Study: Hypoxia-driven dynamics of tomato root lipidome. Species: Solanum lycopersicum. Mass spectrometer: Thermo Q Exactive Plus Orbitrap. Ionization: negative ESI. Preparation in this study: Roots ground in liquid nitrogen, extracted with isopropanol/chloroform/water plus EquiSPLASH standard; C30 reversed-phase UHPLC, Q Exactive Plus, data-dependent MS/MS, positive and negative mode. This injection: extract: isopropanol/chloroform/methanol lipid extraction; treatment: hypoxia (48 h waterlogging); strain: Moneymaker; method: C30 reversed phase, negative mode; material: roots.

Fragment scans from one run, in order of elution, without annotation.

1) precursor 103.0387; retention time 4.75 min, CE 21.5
<mzs>100.9245 57.0332 71.0216 103.0387 99.9244</mzs>
<intensities>1.000 0.535 0.335 0.212 0.133</intensities>

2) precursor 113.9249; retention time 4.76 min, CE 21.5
<mzs>113.9249 68.9942 69.9976 97.9299</mzs>
<intensities>1.000 0.193 0.169 0.117</intensities>

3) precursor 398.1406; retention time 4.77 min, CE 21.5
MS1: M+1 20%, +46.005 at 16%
<mzs>353.1428 99.9242 144.9223 115.9196 100.9323 298.3180 266.7198 317.1857 88.0229 217.0106 85.9852 106.0616</mzs>
<intensities>1.000 0.523 0.366 0.278 0.156 0.105 0.102 0.096 0.095 0.090 0.088 0.081</intensities>

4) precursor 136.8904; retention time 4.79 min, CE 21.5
<mzs>136.8905 93.0332 55.9465 93.0448 122.9328 65.9253</mzs>
<intensities>1.000 0.078 0.019 0.014 0.014 0.013</intensities>

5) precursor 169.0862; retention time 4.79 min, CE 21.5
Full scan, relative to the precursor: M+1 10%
<mzs>125.0959 169.0860 125.0597 71.0486 110.8628 115.9594</mzs>
<intensities>1.000 0.317 0.086 0.086 0.043 0.040</intensities>

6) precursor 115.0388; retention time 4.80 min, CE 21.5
<mzs>99.9243 97.9300 70.0761 68.9943</mzs>
<intensities>1.000 0.101 0.081 0.075</intensities>

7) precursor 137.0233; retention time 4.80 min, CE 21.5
<mzs>137.0231 93.0330 70.9562</mzs>
<intensities>1.000 0.897 0.826</intensities>

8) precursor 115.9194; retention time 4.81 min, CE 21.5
<mzs>115.9194 99.9243 70.9004 70.9035</mzs>
<intensities>1.000 0.118 0.018 0.007</intensities>

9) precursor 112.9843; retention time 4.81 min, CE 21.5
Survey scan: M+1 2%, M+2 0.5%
<mzs>68.9943 112.9842</mzs>
<intensities>1.000 0.097</intensities>

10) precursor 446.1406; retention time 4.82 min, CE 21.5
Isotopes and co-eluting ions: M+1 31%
<mzs>401.1425 99.9243 144.9223 115.9192 100.9322 116.9272 420.9447 118.1559 330.1427 200.9702 111.8422</mzs>
<intensities>1.000 0.550 0.457 0.304 0.188 0.109 0.068 0.062 0.055 0.054 0.048</intensities>

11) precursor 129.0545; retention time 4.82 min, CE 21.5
<mzs>99.9243 85.0281 129.0541 101.0229 84.9832 84.9371 97.9298 77.9571</mzs>
<intensities>1.000 0.700 0.647 0.313 0.280 0.263 0.241 0.240</intensities>

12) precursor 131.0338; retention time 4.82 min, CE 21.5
<mzs>113.9249 99.9242 87.0437 131.0336 85.0643 98.9376 59.0123 82.0779</mzs>
<intensities>1.000 0.358 0.195 0.118 0.060 0.043 0.035 0.034</intensities>

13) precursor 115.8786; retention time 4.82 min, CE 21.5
<mzs>99.9244</mzs>
<intensities>1.000</intensities>

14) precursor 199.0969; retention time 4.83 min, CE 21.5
<mzs>199.0968 99.9245 155.1066 156.8935 97.9300 96.9246 110.9418 108.9248 127.1111 152.9149</mzs>
<intensities>1.000 0.870 0.786 0.586 0.551 0.503 0.376 0.296 0.233 0.228</intensities>

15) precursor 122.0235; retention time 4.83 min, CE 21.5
<mzs>122.0234 94.0284 58.9202 111.9017</mzs>
<intensities>1.000 0.385 0.090 0.087</intensities>

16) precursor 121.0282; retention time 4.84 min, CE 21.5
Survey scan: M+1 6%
<mzs>121.0282 100.9240 87.0036</mzs>
<intensities>1.000 0.018 0.013</intensities>

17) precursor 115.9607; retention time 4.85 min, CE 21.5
<mzs>99.9244 69.7581</mzs>
<intensities>1.000 0.284</intensities>

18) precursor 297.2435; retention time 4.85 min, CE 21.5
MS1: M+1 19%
<mzs>297.2435 148.0151</mzs>
<intensities>1.000 0.019</intensities>

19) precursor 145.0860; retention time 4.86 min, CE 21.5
<mzs>115.9194 100.9322 116.9194 101.9323 99.9243 116.9272 83.0486</mzs>
<intensities>1.000 0.800 0.106 0.100 0.092 0.049 0.023</intensities>

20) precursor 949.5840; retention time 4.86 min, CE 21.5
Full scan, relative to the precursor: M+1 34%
<mzs>451.2855 211.0761 451.2215 696.8373</mzs>
<intensities>1.000 0.482 0.033 0.020</intensities>

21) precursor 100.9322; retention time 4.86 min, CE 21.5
<mzs>100.9321 99.9244 100.9246 100.9019</mzs>
<intensities>1.000 0.313 0.293 0.006</intensities>

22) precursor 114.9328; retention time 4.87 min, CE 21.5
<mzs>114.9327 99.9243 97.9299 68.9943 70.8796 70.8838</mzs>
<intensities>1.000 0.823 0.073 0.065 0.041 0.020</intensities>

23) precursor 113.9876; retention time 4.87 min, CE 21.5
<mzs>68.9942 69.9976 97.9299 113.9878 70.8997</mzs>
<intensities>1.000 0.987 0.662 0.252 0.245</intensities>

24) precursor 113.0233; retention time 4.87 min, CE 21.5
<mzs>68.9943</mzs>
<intensities>1.000</intensities>

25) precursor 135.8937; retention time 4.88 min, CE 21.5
<mzs>135.8935 93.0333 99.9241 82.0935</mzs>
<intensities>1.000 0.092 0.078 0.050</intensities>

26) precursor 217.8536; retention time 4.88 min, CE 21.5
<mzs>217.8537 200.8495 149.9873 93.0042</mzs>
<intensities>1.000 0.296 0.050 0.049</intensities>

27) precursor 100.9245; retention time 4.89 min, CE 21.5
<mzs>100.9247 83.9291</mzs>
<intensities>1.000 0.020</intensities>

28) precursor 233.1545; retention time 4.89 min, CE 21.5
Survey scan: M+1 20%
<mzs>233.1543 83.0486 159.0662 129.0179 97.0651</mzs>
<intensities>1.000 0.009 0.008 0.008 0.006</intensities>

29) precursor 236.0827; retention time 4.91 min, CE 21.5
<mzs>176.0242 178.0396 103.9186 91.9297 174.0082 145.9298 190.9269 236.0841</mzs>
<intensities>1.000 0.937 0.612 0.280 0.262 0.260 0.242 0.212</intensities>

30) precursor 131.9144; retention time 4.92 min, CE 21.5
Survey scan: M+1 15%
<mzs>115.9194 99.9244 100.9321</mzs>
<intensities>1.000 0.085 0.061</intensities>

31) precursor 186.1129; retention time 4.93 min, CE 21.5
<mzs>186.1127 125.0959 158.8922 142.8970 99.9243 127.8882 141.9046 116.9263 116.0375</mzs>
<intensities>1.000 0.699 0.093 0.080 0.068 0.053 0.039 0.036 0.035</intensities>

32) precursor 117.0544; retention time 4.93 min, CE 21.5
<mzs>99.9244 100.9245</mzs>
<intensities>1.000 0.175</intensities>

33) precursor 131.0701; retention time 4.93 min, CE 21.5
<mzs>113.9249 99.9244 87.0437 131.0702 98.9379 85.0643 70.9835 116.0852 87.0106</mzs>
<intensities>1.000 0.449 0.208 0.156 0.076 0.073 0.035 0.033 0.031</intensities>

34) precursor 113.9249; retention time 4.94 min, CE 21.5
<mzs>113.9249 68.9943 69.9976 97.9299 103.9308</mzs>
<intensities>1.000 0.171 0.149 0.112 0.007</intensities>

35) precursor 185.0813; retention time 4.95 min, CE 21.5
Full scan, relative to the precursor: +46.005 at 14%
<mzs>141.0910 185.0814 156.8936 140.8988 99.9244 125.0958 123.0797 137.0572 140.0195 113.0956 53.0191 160.8535 116.9271</mzs>
<intensities>1.000 0.815 0.658 0.397 0.236 0.214 0.141 0.092 0.091 0.086 0.084 0.078 0.076</intensities>

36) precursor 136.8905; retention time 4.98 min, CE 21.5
<mzs>136.8906 93.0333 95.8599</mzs>
<intensities>1.000 0.120 0.016</intensities>

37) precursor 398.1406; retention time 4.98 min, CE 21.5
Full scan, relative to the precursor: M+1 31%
<mzs>353.1428 99.9243 144.9225 115.9194 100.9319 299.7763 264.2747 115.9263</mzs>
<intensities>1.000 0.645 0.439 0.411 0.093 0.084 0.084 0.064</intensities>

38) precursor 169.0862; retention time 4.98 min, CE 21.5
<mzs>125.0959 169.0861 125.0595 71.0486</mzs>
<intensities>1.000 0.343 0.074 0.044</intensities>

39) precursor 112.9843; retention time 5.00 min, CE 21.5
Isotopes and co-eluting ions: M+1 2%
<mzs>68.9943 112.9842</mzs>
<intensities>1.000 0.103</intensities>

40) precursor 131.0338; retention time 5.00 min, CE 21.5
<mzs>113.9249 99.9243 87.0439 85.0643 98.9378 131.0336 84.9176</mzs>
<intensities>1.000 0.296 0.176 0.063 0.059 0.053 0.040</intensities>

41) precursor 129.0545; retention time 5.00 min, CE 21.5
<mzs>70.0757 99.9245 85.0280 129.0545</mzs>
<intensities>1.000 0.578 0.424 0.199</intensities>

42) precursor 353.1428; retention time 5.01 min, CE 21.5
<mzs>353.1427 116.9271 115.9197 309.1530 257.8254 272.7925</mzs>
<intensities>1.000 0.115 0.026 0.026 0.020 0.019</intensities>

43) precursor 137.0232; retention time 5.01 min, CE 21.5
<mzs>137.0236 93.0333 63.9150 122.1492</mzs>
<intensities>1.000 0.809 0.151 0.134</intensities>

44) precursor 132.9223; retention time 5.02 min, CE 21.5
<mzs>115.9194 132.9222 100.9322 116.9195</mzs>
<intensities>1.000 0.188 0.088 0.057</intensities>

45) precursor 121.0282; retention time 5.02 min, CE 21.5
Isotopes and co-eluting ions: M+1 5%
<mzs>121.0282 94.0286</mzs>
<intensities>1.000 0.016</intensities>

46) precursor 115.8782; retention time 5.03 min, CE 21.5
<mzs>99.9244 69.8238</mzs>
<intensities>1.000 0.151</intensities>

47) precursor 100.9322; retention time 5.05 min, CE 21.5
<mzs>100.9322 99.9243 100.9247 100.9637</mzs>
<intensities>1.000 0.282 0.246 0.005</intensities>

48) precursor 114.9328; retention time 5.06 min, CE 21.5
<mzs>114.9328 99.9243 97.9299 70.8813 68.9942</mzs>
<intensities>1.000 0.750 0.123 0.065 0.057</intensities>

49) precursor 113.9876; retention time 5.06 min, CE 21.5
<mzs>68.9942 69.9976 97.9299 113.9876 94.8892 87.0359 92.0371 72.9106 81.1099</mzs>
<intensities>1.000 0.917 0.855 0.216 0.045 0.045 0.045 0.045 0.043</intensities>

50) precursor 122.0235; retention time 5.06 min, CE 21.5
<mzs>122.0232 70.6258 94.0283 69.8193 74.3942 64.6980 96.6331 58.2743</mzs>
<intensities>1.000 0.489 0.363 0.092 0.086 0.084 0.076 0.070</intensities>

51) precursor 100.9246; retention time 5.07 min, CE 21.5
<mzs>100.9322 99.9244 100.9247 100.8987</mzs>
<intensities>1.000 0.334 0.310 0.006</intensities>

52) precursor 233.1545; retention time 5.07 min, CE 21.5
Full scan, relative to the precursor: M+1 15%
<mzs>233.1544 83.0490 125.1555 222.1627 82.9266 97.0798</mzs>
<intensities>1.000 0.018 0.007 0.007 0.007 0.006</intensities>

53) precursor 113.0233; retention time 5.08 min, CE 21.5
<mzs>68.9943</mzs>
<intensities>1.000</intensities>

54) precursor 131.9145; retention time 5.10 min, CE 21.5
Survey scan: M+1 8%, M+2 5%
<mzs>115.9194 99.9243 100.9321</mzs>
<intensities>1.000 0.080 0.059</intensities>

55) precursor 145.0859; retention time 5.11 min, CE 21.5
<mzs>115.9194 100.9322 116.9196 99.9244 101.9323 116.9274</mzs>
<intensities>1.000 0.402 0.100 0.066 0.043 0.043</intensities>

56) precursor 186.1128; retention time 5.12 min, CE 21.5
<mzs>186.1126 125.0959 158.8921 142.8971 99.9243 183.1302 127.8873 147.8239 169.9270</mzs>
<intensities>1.000 0.638 0.124 0.092 0.054 0.035 0.034 0.031 0.029</intensities>

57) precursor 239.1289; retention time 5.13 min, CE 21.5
<mzs>195.1384 239.1281 223.0279 154.0624 201.1757</mzs>
<intensities>1.000 0.350 0.186 0.106 0.052</intensities>

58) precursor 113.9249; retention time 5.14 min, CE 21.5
<mzs>113.9249 69.9976 68.9943 97.9299 81.0323</mzs>
<intensities>1.000 0.138 0.138 0.130 0.007</intensities>

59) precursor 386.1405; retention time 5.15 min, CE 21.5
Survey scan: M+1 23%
<mzs>341.1427 99.9243 144.9227 115.9194 199.8503 232.1487 267.7871 258.7393 354.6583 122.8367</mzs>
<intensities>1.000 0.600 0.390 0.337 0.190 0.104 0.098 0.080 0.073 0.069</intensities>

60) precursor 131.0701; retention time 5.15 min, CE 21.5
<mzs>113.9249 99.9244 70.0338 87.0437 131.0701 85.0643 98.9375 114.9981</mzs>
<intensities>1.000 0.436 0.358 0.180 0.178 0.094 0.063 0.039</intensities>

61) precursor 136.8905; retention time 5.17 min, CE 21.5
<mzs>136.8906 93.0331 130.8409 70.9392 76.0058 93.0443</mzs>
<intensities>1.000 0.113 0.018 0.017 0.016 0.016</intensities>

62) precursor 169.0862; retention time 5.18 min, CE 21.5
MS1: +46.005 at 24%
<mzs>125.0959 169.0866 71.0487 125.0596</mzs>
<intensities>1.000 0.358 0.047 0.045</intensities>

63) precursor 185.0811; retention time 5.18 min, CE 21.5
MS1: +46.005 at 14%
<mzs>141.0911 185.0811 156.8939 140.8987 125.0962 117.9268 152.9982 150.0529 95.1173 167.0705 139.8882</mzs>
<intensities>1.000 0.626 0.572 0.340 0.117 0.102 0.086 0.085 0.084 0.079 0.079</intensities>

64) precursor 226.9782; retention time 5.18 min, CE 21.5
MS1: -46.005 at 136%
<mzs>112.9842 68.9942 209.1183 158.9755 108.1205 71.9576</mzs>
<intensities>1.000 0.074 0.062 0.060 0.055 0.052</intensities>

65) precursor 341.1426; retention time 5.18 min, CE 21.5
<mzs>341.1427 116.9273 146.9222 193.9257 149.9355 192.9279 90.9320 206.8735 297.1529 148.9379 207.8714 147.9195 298.0411 329.1401</mzs>
<intensities>1.000 0.088 0.079 0.054 0.051 0.049 0.038 0.030 0.016 0.016 0.015 0.012 0.012 0.011</intensities>

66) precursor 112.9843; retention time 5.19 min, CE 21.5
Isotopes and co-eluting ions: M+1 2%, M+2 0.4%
<mzs>68.9943 112.9842</mzs>
<intensities>1.000 0.102</intensities>

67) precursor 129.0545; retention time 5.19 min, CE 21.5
<mzs>99.9244 85.0280 129.0545 84.9375 98.0595 84.9837 83.0647 97.9298 104.9443</mzs>
<intensities>1.000 0.811 0.611 0.244 0.225 0.199 0.194 0.187 0.179</intensities>

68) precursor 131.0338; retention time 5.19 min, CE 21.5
<mzs>113.9249 99.9243 87.0436 131.0343 85.0643 106.0614</mzs>
<intensities>1.000 0.413 0.144 0.079 0.067 0.035</intensities>

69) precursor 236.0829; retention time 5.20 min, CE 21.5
<mzs>70.0774 178.0406 176.0244 103.9188 174.0089 190.9286 91.9296 145.9305</mzs>
<intensities>1.000 0.746 0.623 0.339 0.216 0.151 0.131 0.123</intensities>

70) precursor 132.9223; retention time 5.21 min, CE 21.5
<mzs>115.9194 132.9223 100.9322 116.9197</mzs>
<intensities>1.000 0.197 0.092 0.048</intensities>

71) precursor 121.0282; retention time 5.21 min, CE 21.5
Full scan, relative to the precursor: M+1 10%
<mzs>121.0282 94.0284 100.9252 76.9454 95.8806</mzs>
<intensities>1.000 0.023 0.014 0.013 0.012</intensities>

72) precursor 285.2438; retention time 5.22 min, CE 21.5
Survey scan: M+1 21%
<mzs>285.2436 285.2083 284.7831 285.2694 285.0046</mzs>
<intensities>1.000 0.071 0.045 0.025 0.020</intensities>

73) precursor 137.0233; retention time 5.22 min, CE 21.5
<mzs>137.0232 93.0332 71.0561 93.0445</mzs>
<intensities>1.000 0.899 0.766 0.162</intensities>

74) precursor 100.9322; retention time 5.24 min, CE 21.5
<mzs>100.9322 70.5382</mzs>
<intensities>1.000 0.014</intensities>

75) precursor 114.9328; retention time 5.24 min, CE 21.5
<mzs>114.9328 99.9244 97.9299 68.9943</mzs>
<intensities>1.000 0.892 0.117 0.076</intensities>

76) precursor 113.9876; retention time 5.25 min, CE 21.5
<mzs>68.9943 69.9976 97.9298 113.9875</mzs>
<intensities>1.000 0.825 0.532 0.145</intensities>

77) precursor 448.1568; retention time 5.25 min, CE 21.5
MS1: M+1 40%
<mzs>403.1585 99.9244 70.0409 144.9222 115.9194 100.9321 116.9275 386.1570 260.9052</mzs>
<intensities>1.000 0.694 0.592 0.562 0.299 0.155 0.098 0.087 0.060</intensities>

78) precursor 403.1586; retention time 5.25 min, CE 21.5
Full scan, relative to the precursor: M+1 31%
<mzs>403.1584 116.9274 164.1776 270.8737 139.1581 104.0506</mzs>
<intensities>1.000 0.096 0.021 0.019 0.018 0.018</intensities>

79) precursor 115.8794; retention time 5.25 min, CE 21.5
<mzs>99.9244 70.3998</mzs>
<intensities>1.000 0.127</intensities>

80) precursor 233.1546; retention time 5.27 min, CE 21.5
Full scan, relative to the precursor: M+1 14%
<mzs>233.1543 83.0487 129.0184 183.0065 57.0330 63.8964</mzs>
<intensities>1.000 0.015 0.007 0.007 0.006 0.006</intensities>

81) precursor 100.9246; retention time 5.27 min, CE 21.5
<mzs>100.9322 99.9244 100.9247 100.8993</mzs>
<intensities>1.000 0.285 0.254 0.006</intensities>

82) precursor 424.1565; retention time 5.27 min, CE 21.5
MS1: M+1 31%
<mzs>379.1584 99.9243 144.9224 115.9194 100.9322 70.9013 116.9273 379.1092 198.1318 378.2889</mzs>
<intensities>1.000 0.703 0.471 0.404 0.204 0.125 0.050 0.034 0.021 0.020</intensities>

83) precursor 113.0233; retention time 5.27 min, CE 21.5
<mzs>68.9943</mzs>
<intensities>1.000</intensities>

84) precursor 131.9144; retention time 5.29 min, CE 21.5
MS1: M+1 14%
<mzs>115.9194 99.9244 100.9322</mzs>
<intensities>1.000 0.071 0.066</intensities>

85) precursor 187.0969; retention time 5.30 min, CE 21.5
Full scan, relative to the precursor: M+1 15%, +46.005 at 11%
<mzs>187.0968 125.0960 69.0462 159.8932 158.8929 69.0420 143.8978 142.8970 113.9247 99.9246 126.0993 97.9293 115.9195 136.1114</mzs>
<intensities>1.000 0.431 0.401 0.093 0.092 0.088 0.080 0.079 0.055 0.040 0.024 0.023 0.022 0.020</intensities>

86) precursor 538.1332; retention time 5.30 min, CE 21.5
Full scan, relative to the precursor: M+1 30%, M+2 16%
<mzs>200.8582 99.9244 199.8503 379.1574 158.9748 116.9273 115.9197 258.8997 477.0755 494.4243 257.7090</mzs>
<intensities>1.000 0.863 0.650 0.390 0.117 0.095 0.079 0.073 0.061 0.051 0.048</intensities>

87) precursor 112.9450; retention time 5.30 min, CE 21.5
<mzs>68.9942</mzs>
<intensities>1.000</intensities>

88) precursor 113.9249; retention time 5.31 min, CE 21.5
<mzs>113.9249 68.9942 69.9976 97.9299</mzs>
<intensities>1.000 0.192 0.171 0.106</intensities>

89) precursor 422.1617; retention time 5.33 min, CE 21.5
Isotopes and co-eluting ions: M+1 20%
<mzs>377.1640 97.9299 142.9278 113.9250 98.9375 259.7917 394.1434 339.9774 291.2613 63.8850 114.9324</mzs>
<intensities>1.000 0.730 0.515 0.414 0.141 0.119 0.070 0.064 0.062 0.060 0.059</intensities>

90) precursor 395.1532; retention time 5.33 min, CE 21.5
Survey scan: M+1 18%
<mzs>395.1533 363.1637 115.9193 100.9321 116.9270 377.1458 386.2570 359.1327 320.8427 65.0502</mzs>
<intensities>1.000 0.320 0.204 0.056 0.052 0.022 0.019 0.019 0.018 0.015</intensities>

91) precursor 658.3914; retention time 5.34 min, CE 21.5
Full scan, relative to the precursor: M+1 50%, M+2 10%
<mzs>379.1585 116.9265</mzs>
<intensities>1.000 0.024</intensities>
